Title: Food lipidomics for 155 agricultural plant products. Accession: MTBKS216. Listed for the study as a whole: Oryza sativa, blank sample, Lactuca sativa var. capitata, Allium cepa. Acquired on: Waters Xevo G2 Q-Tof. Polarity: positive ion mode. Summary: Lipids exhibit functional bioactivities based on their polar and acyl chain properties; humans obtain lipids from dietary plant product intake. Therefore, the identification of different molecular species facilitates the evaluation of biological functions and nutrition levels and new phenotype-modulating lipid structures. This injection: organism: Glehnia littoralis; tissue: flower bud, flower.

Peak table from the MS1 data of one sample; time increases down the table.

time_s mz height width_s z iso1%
149 215.071 5.2e3 5 - -
149 123.119 4.4e3 5 - -
149 109.103 4.2e3 6 - -
149 135.118 3.1e3 5 - -
153 600.416 2.7e4 8 1 53
154 282.279 2.9e3 7 - -
156 357.301 2.8e3 2 - -
157 341.247 3.1e3 3 1 25
159 566.385 2.0e3 13 - -
159 282.221 2.2e3 3 - -
159 379.281 2.1e3 2 1 35
160 357.298 5.3e3 3 1 22
162 601.422 1.2e4 4 1 37
162 228.195 2.2e3 3 1 10
170 228.196 2.3e3 3 - -
171 284.294 4.9e3 3 - -
173 602.427 2.6e3 3 - -
174 355.153 1.3e4 3 1 23
174 219.030 3.5e3 4 1 17
176 409.310 2.6e3 4 - -
176 310.310 4.1e3 4 1 22
182 600.418 7.8e3 7 - -
182 310.309 2.0e3 3 - -
184 585.428 5.6e3 8 1 41
184 584.421 5.3e3 9 - -
184 850.594 2.3e3 6 1 31
185 808.550 3.7e3 4 1 42
186 279.159 4.5e3 7 - -
186 815.566 2.0e3 5 - -
187 391.284 3.2e4 8 1 29
187 149.024 9.5e3 8 1 10
187 167.034 5.8e3 5 1 9
187 450.356 2.1e3 4 1 31
188 798.564 2.7e3 8 - -
188 209.082 1.9e3 7 1 15
188 814.558 4.6e3 8 - -
190 371.314 3.9e3 5 1 31
190 395.368 2.1e3 4 1 28
193 784.546 3.5e3 4 1 37
194 442.331 4.2e3 3 1 27
195 396.301 2.4e3 4 - -
195 429.370 2.2e3 2 - -
195 926.587 4.0e3 4 1 56
195 931.538 2.6e3 3 1 46
195 383.367 2.5e3 3 1 32
196 383.363 2.6e3 2 1 31
196 585.426 4.2e3 3 1 34
197 791.562 2.6e3 6 - -
197 592.457 7.2e3 3 1 36
197 395.367 6.2e3 3 1 35
197 312.326 1.9e3 5 - -
198 790.558 4.8e3 5 - -
198 774.561 2.5e3 8 1 58
198 597.412 3.0e3 4 - -
201 338.341 8.0e4 4 1 28
201 675.674 1.2e4 3 1 47
201 831.499 2.1e3 4 - -
203 397.382 2.5e4 5 - -
203 594.472 1.6e4 5 1 33
203 599.425 3.7e3 4 - -
203 1175.868 1.9e3 5 - -
205 776.523 7.3e3 10 1 42
207 419.314 2.7e3 10 - -
208 568.425 3.2e4 7 1 50
208 551.422 1.7e4 7 1 48
208 409.309 6.2e3 4 - -
209 740.520 1.2e4 6 1 46
211 764.528 2.9e5 8 1 50
211 954.613 2.0e5 6 - -
211 956.619 4.1e4 6 - -
211 834.537 1.1e4 7 - -
211 850.544 5.1e3 7 1 70
211 729.498 2.1e3 6 - -
211 792.559 2.0e3 6 - -
211 750.501 1.9e3 8 - -
213 959.568 3.3e3 7 - -
215 876.559 5.6e3 6 - -
215 860.546 4.6e3 5 - -
215 859.531 4.2e3 5 - -
216 778.535 8.1e4 10 1 51
216 736.491 6.0e3 4 1 47
216 520.377 2.5e3 6 1 46
217 700.485 3.9e3 5 1 46
218 573.485 6.5e3 12 1 44
218 745.499 5.2e3 5 1 51
218 763.524 4.5e3 9 - -
218 930.611 2.1e3 2 - -
219 732.557 1.4e5 6 1 46
219 570.507 2.8e4 6 1 35
221 766.542 4.0e4 6 1 57
221 726.503 1.4e4 7 1 37
221 568.425 4.6e3 7 1 47
223 852.554 9.1e4 6 1 48
223 956.625 6.5e4 6 1 59
223 576.504 2.8e4 8 - -
223 551.424 7.0e3 9 1 41
225 754.534 1.0e5 8 1 51
225 712.490 8.2e3 13 1 39
227 792.557 3.0e5 6 1 51
227 613.480 4.3e4 6 - -
